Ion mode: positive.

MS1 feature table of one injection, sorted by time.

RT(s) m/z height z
237 808.575 4.2e3 -
237 782.565 8.8e3 -
237 781.557 3.3e3 -
237 703.580 4.4e3 -
237 812.677 4.3e3 -
238 238.178 3.7e3 -
239 786.595 1.2e4 -
239 783.573 3.7e3 -
239 757.310 4.7e3 -
239 282.903 2.9e3 -
240 785.588 6.0e3 -
240 810.600 3.0e3 -
241 316.056 1.6e4 -
241 280.095 7.0e3 -
241 257.979 3.6e3 -
242 256.954 3.1e3 -
242 787.601 5.9e3 -
242 703.572 2.9e3 -
243 836.179 2.9e3 -
243 237.002 5.2e3 -
243 412.780 3.6e3 -
243 126.994 4.0e3 -
243 273.955 3.3e3 -
244 115.958 3.2e3 -
244 783.569 2.9e3 -
245 282.907 3.2e3 -
245 786.603 8.4e3 -
246 255.010 3.4e3 -
246 218.977 2.9e3 -
246 115.962 3.6e3 -
246 257.975 3.5e3 -
247 366.139 2.9e3 -
248 296.117 8.8e3 -
248 299.109 7.3e3 -
249 703.577 3.3e3 -
249 115.959 3.5e3 -
249 948.646 3.4e3 -
249 933.889 3.9e3 -
250 613.358 3.6e3 -
250 810.586 3.4e3 -
250 703.570 2.9e3 -
250 375.233 5.4e3 -
251 784.575 4.9e3 -
251 781.558 4.6e3 -
251 282.903 3.3e3 -
252 219.899 2.9e3 -
252 213.146 4.6e3 -
252 759.572 2.8e3 -
253 272.936 7.0e3 -
253 357.137 4.8e3 -
253 185.117 4.5e3 -
253 487.152 4.0e3 -
253 784.588 4.0e3 -
253 126.996 4.0e3 -
253 861.997 3.1e3 -
253 282.907 3.1e3 -
254 266.174 6.6e3 -
254 261.110 6.3e3 -
254 255.010 3.4e3 -
254 784.576 3.0e3 -
254 382.153 5.2e3 -
255 307.181 3.6e3 -
255 784.587 2.9e3 -
255 613.360 6.5e3 1
256 290.074 9.1e3 -
256 356.075 3.3e3 -
256 292.073 4.9e3 -
257 470.135 6.5e3 -
257 439.163 5.9e3 -
257 472.131 5.6e3 -
257 786.419 4.6e3 -
257 292.076 4.1e3 -
257 782.562 4.1e3 -
257 88.021 3.5e3 -
257 202.216 9.7e3 -
258 786.596 5.4e3 -
258 929.311 4.8e3 -
258 929.130 6.7e3 -
259 236.999 5.9e3 -
259 177.949 4.8e3 -
259 369.195 3.1e3 -
259 353.228 5.1e3 -
259 231.907 6.3e3 -
261 199.184 1.2e4 -
261 262.236 1.3e4 -
261 929.045 4.0e3 -
261 851.943 3.1e3 -
262 703.568 3.2e3 -
262 231.910 6.3e3 -
263 257.975 3.2e3 -
263 272.933 7.5e3 -
264 784.585 3.8e3 -
264 282.903 3.3e3 -
264 245.135 4.3e3 -
264 163.074 3.7e3 -
264 323.081 3.0e3 -
264 219.899 3.5e3 -
265 246.151 2.0e4 1
265 229.136 3.7e3 -
265 761.595 3.5e3 -
265 218.974 3.3e3 -
265 231.907 6.8e3 -
265 216.098 5.2e3 -
265 627.533 3.4e3 -
265 272.936 7.9e3 -
266 210.185 4.4e3 -
266 90.507 3.7e3 -
267 231.910 6.4e3 -
268 298.039 3.3e3 -
268 257.975 3.3e3 -
268 236.999 5.7e3 -
269 282.907 3.2e3 -
269 239.969 6.9e3 -
269 219.896 3.2e3 -
270 272.933 7.9e3 -
270 90.507 3.5e3 -
270 273.951 3.3e3 -
270 192.136 3.3e3 -
271 318.880 1.1e4 -
271 188.918 1.0e4 -
271 280.098 7.0e3 -
271 272.936 8.4e3 -
271 239.966 8.2e3 -
271 257.975 3.2e3 -
272 129.979 3.9e3 -
272 353.144 3.2e3 -
272 256.954 3.2e3 -
272 181.122 4.4e3 -
273 103.955 3.2e3 -
274 287.097 3.2e3 -
274 557.221 7.6e3 -
274 784.579 3.2e3 -
274 552.265 3.1e3 -
275 231.907 6.8e3 -
275 115.962 4.5e3 -
275 218.974 3.2e3 -
275 605.549 3.6e3 1
275 104.009 3.2e3 -
275 298.042 3.1e3 -
276 272.933 8.2e3 -
276 255.010 3.3e3 -
276 287.173 9.7e3 -
276 257.975 3.6e3 -
276 256.958 3.2e3 -
277 126.991 5.3e3 -
277 360.274 5.2e3 -
277 177.953 4.9e3 -
277 627.533 3.5e3 -
278 367.136 6.8e3 -
278 250.177 1.9e4 -
279 104.008 3.1e3 -
279 98.961 3.6e3 -
279 298.039 3.0e3 -
280 251.181 3.0e3 -
280 301.075 4.7e3 -
280 279.092 1.1e4 1
280 282.903 3.6e3 -
281 362.195 3.0e3 -
281 255.942 1.1e4 -
281 282.907 3.7e3 -
281 218.977 3.0e3 -
282 231.910 5.9e3 -
282 273.955 3.0e3 -
282 271.188 1.2e4 -
282 237.002 5.2e3 -
282 229.139 3.4e3 -
282 782.572 2.9e3 -
283 218.974 3.2e3 -
283 82.014 6.5e3 -
283 247.176 5.4e3 -
283 223.063 4.7e3 -
284 259.124 4.2e3 -
284 292.153 2.1e4 1
284 260.169 5.2e3 -
285 273.951 2.9e3 -
285 156.041 1.0e4 2
285 147.035 4.8e3 -
285 229.142 2.8e3 -
286 278.027 3.3e3 -
286 298.042 3.2e3 -
286 255.010 3.6e3 -
286 261.110 3.1e3 -
287 236.999 6.9e3 -
287 359.290 4.7e3 -
287 231.907 6.4e3 -
287 206.191 3.8e3 -
287 219.896 3.5e3 -
287 260.166 7.2e3 -
287 273.955 3.0e3 -
289 257.975 3.3e3 -
289 256.954 3.9e3 -
289 218.974 3.1e3 -
290 353.156 7.6e3 -
290 167.548 4.3e3 -
292 309.131 1.7e4 1
292 208.943 7.0e3 -
292 343.293 3.4e3 -
292 365.276 5.5e3 -
292 255.153 4.3e3 -
292 219.899 3.3e3 -
292 218.151 6.0e3 -
293 298.045 2.9e3 -
293 257.975 3.1e3 -
293 272.933 8.8e3 -
293 255.010 3.1e3 -
294 350.140 4.4e3 -
294 256.263 3.0e3 -
294 229.142 3.3e3 -
294 300.182 4.7e3 -
294 219.896 3.4e3 -
294 171.137 4.0e3 -
294 282.903 3.9e3 -
294 273.955 3.3e3 -
295 126.990 4.9e3 -
295 301.284 2.9e3 -
295 257.979 3.6e3 -
296 318.300 3.1e3 -
296 288.291 6.2e3 -
296 386.289 4.9e3 1
296 255.010 3.2e3 -
297 158.961 1.1e4 -
297 218.977 2.8e3 -
298 344.220 6.3e3 -
298 236.999 5.8e3 -
298 219.899 3.7e3 -
298 56.966 2.9e3 -
298 318.159 1.6e4 2
298 180.102 1.3e4 1
298 635.311 1.1e4 1
298 619.343 8.8e3 1
299 616.174 8.5e3 1
299 231.907 7.4e3 -
299 595.352 3.3e3 1
299 245.077 6.1e3 -
299 385.305 5.8e3 -
299 149.024 3.1e3 -
299 288.287 7.2e3 -
300 218.977 2.9e3 -
301 88.952 2.1e4 -
301 188.919 1.3e4 -
301 318.879 1.2e4 -
301 101.950 1.1e4 -
301 231.908 8.6e3 -
301 319.196 7.0e3 -
301 77.039 4.9e3 -
301 192.941 4.8e3 -
301 229.143 3.7e3 -
301 257.979 3.2e3 -
301 386.290 3.2e3 -
301 239.966 8.1e3 -
302 272.257 9.2e3 -
302 260.238 3.6e3 -
303 261.110 2.9e3 -
305 218.974 3.0e3 -
305 784.584 2.9e3 -
305 443.232 4.2e3 -
306 160.986 7.2e3 -
306 126.994 5.4e3 -
306 278.027 3.0e3 -
306 219.899 3.4e3 -
306 535.206 2.2e4 1
306 412.303 4.2e3 -
306 257.975 3.0e3 -
307 318.107 1.2e4 1
307 229.142 3.7e3 -
307 255.010 3.1e3 -
307 177.954 4.1e3 -
308 169.045 3.0e3 -
308 254.246 7.1e3 -
309 237.002 5.0e3 -
309 176.554 3.5e3 -
309 214.252 1.0e4 -
310 348.990 7.3e3 -
310 350.987 7.2e3 -
310 475.242 3.4e3 -
310 329.006 4.1e3 -
310 251.000 3.8e3 -
310 168.024 3.8e3 -
311 388.306 1.9e4 -
311 272.933 8.1e3 -
311 126.990 5.1e3 -
311 282.903 3.6e3 -
311 125.087 2.9e3 -
311 327.178 4.2e3 -
312 419.240 5.7e3 -
312 256.299 7.5e3 -
312 289.104 3.2e3 -
312 228.270 5.9e3 -
313 228.267 5.3e3 -
313 257.979 3.2e3 -
314 272.936 7.8e3 -
314 344.280 5.7e3 1
315 61.008 7.4e3 -
316 256.958 3.3e3 -
316 218.977 2.9e3 -
316 839.256 7.0e3 1
316 238.216 6.1e3 -
316 839.863 5.7e3 -
316 237.002 5.7e3 -
316 847.252 5.1e3 -
317 839.463 1.0e4 -
317 839.665 8.8e3 -
317 847.053 5.8e3 -
317 846.850 4.7e3 1
317 847.446 3.8e3 -
317 840.069 3.6e3 -
317 257.979 3.3e3 -
317 839.267 7.7e3 1
317 278.027 3.0e3 -
318 229.142 3.7e3 -
319 320.256 3.2e3 -
319 703.578 2.9e3 -
319 298.273 5.6e3 -
320 324.234 1.2e4 1
320 209.189 5.3e3 1
321 272.936 7.9e3 -
321 168.028 4.3e3 -
321 219.899 3.1e3 -
322 273.955 2.8e3 -
322 784.587 3.2e3 -
322 125.087 3.0e3 -
323 398.762 3.0e3 -
323 282.907 4.0e3 -
324 231.907 6.4e3 -
324 358.295 1.2e4 -
324 272.933 8.4e3 -
325 453.169 7.5e3 1
325 415.209 7.2e3 -
325 237.002 5.1e3 -
325 414.324 8.5e3 -
325 514.316 3.1e3 1
326 268.261 5.7e3 -
326 412.307 4.4e3 -
326 429.368 2.2e4 1
327 346.199 1.8e4 1
327 325.139 1.2e4 1
327 307.129 1.1e4 -
327 482.323 7.8e3 1
327 521.217 6.7e3 1
327 159.076 1.2e4 -
327 230.122 7.8e3 -
327 293.207 7.0e3 -
327 459.635 6.9e3 -
327 538.209 3.7e3 -
327 370.352 3.0e3 -
327 475.444 2.9e3 -
328 282.903 3.6e3 -
328 219.896 2.9e3 -
328 288.200 2.1e4 1
329 370.295 4.9e3 -
329 395.327 3.6e3 -
329 272.936 7.7e3 -
329 257.979 3.0e3 -
329 337.234 6.7e3 -
329 282.907 3.5e3 -
329 255.010 2.9e3 -
330 293.209 1.0e4 -
330 468.308 9.1e3 1
330 457.230 6.7e3 -
331 362.890 2.2e4 -
331 88.953 2.0e4 -
331 318.876 9.4e3 -
331 100.111 4.9e3 -
331 280.094 4.2e3 -
331 77.038 3.9e3 -
331 273.955 3.9e3 -
331 539.209 1.3e4 1
331 239.966 8.8e3 -
332 414.321 1.0e4 1
332 258.278 4.2e3 -
332 231.907 6.3e3 -
332 318.301 9.6e3 1
332 531.266 5.9e3 -
332 218.151 4.8e3 -
333 478.327 3.0e3 1
333 272.200 2.0e4 1
333 459.379 7.0e3 1
333 256.168 6.1e3 1
333 125.083 3.4e3 -
333 218.974 2.9e3 -
334 272.933 8.3e3 -
334 73.532 4.5e3 -
334 168.024 3.8e3 -
334 790.552 2.9e3 -
334 255.013 2.9e3 -
335 440.335 9.2e3 1
335 272.936 8.8e3 -
335 455.385 8.7e3 1
335 282.903 3.5e3 -
335 452.275 2.8e3 1
336 426.260 4.3e3 1
336 346.309 2.9e3 -
337 382.316 1.5e4 1
337 236.999 5.1e3 -
337 103.075 3.2e3 -
337 375.217 3.2e3 -
337 175.133 7.5e3 -
337 375.211 2.8e3 -
337 253.633 2.2e4 -
337 149.059 3.6e3 -
